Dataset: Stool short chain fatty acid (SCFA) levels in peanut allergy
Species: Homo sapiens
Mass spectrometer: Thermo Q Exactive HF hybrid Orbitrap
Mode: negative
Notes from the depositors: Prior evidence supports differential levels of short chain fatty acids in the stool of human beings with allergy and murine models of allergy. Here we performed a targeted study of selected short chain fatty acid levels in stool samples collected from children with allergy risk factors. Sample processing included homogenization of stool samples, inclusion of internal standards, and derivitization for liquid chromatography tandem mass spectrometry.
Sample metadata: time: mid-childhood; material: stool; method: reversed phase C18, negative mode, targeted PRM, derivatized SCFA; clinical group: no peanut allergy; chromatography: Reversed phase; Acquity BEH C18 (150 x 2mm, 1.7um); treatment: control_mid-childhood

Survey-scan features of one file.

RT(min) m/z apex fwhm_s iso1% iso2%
10.76 251.0315 7.7e3 2 - -
10.76 442.8945 7.1e3 1 - -
10.77 262.8515 9.8e3 9 - -
10.77 265.9511 8.6e3 2 - -
10.77 409.0511 7.8e3 3 - -
10.77 245.0049 1.1e4 14 - -
10.77 393.0000 1.0e4 7 - -
10.77 267.0102 9.7e3 4 - -
10.78 236.9792 1.0e4 7 - -
10.78 285.0371 8.3e3 2 - -
10.79 260.0047 1.0e4 7 - -
10.79 366.9839 8.9e3 22 - -
10.79 379.0046 7.6e3 3 - -
10.80 282.9815 1.1e4 4 - -
10.80 461.0258 8.7e3 2 - -
10.80 242.9896 8.3e3 3 - -
10.80 377.0448 1.0e4 17 - -
10.81 369.1210 1.9e4 3 - -
10.81 323.1155 1.4e4 2 - -
10.81 178.0505 9.5e3 2 - -
10.81 229.9010 9.1e3 8 - -
10.81 483.3335 2.3e4 2 - -
10.81 227.0111 1.1e4 14 - -
10.81 367.0602 9.0e3 4 - -
10.81 368.9793 8.9e3 2 - -
10.81 237.9449 2.6e4 4 - -
10.81 168.8356 2.2e4 4 - -
10.81 374.2091 1.3e4 2 - -
10.81 425.0261 1.3e4 68 - -
10.81 285.0010 1.1e4 7 - -
10.81 239.0146 1.0e4 12 - -
10.81 386.1114 9.9e3 2 - -
10.81 359.0922 9.9e3 2 - -
10.81 297.0371 9.1e3 4 - -
10.81 251.0150 8.2e3 4 - -
10.81 397.0508 8.0e3 4 - -
10.82 172.8296 2.1e4 4 - -
10.82 292.0111 1.3e4 13 - -
10.82 386.9070 1.2e4 2 - -
10.82 256.9192 9.8e3 2 - -
